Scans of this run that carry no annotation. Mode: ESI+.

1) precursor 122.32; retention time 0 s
80.85	2
101.87	100
104.89	3
110.18	10
110.81	16

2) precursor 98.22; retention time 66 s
88.79	27
89.40	82
98.39	100

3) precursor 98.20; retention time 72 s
89.23	100
98.33	88

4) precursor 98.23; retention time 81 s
89.26	100
98.33	80

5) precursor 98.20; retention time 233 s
88.76	17
89.39	71
98.20	100

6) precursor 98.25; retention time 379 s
89.27	100
98.33	71

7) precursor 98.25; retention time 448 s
89.27	100
98.39	87

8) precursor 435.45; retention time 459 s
209.10	17
210.16	12
226.16	49
227.22	5
228.17	4
309.34	2
336.17	100
337.31	12
417.42	33
418.43	6

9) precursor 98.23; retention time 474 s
88.76	23
89.38	78
98.21	100

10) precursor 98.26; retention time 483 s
89.29	100
98.38	78

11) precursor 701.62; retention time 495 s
457.46	1
458.46	1
591.62	1
592.75	1
657.65	2
658.77	2
683.63	12
684.63	10
701.63	100

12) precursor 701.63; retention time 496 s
457.46	1
591.71	2
657.73	2
658.67	1
683.63	12
684.69	5
701.61	100

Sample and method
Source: Celastrus orbiculatus
Acquired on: Thermo LTQ
Study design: Fractions and isolated compounds from Celastrus orbiculatus were analysed by mass spectrometry, focusing on dihydroagarofuran sesquiterpenoids. No comparison between experimental groups is defined.
Dataset: 20200424 Celastrace orbiculatus CBNU
Keywords: Dihydroagarofuran
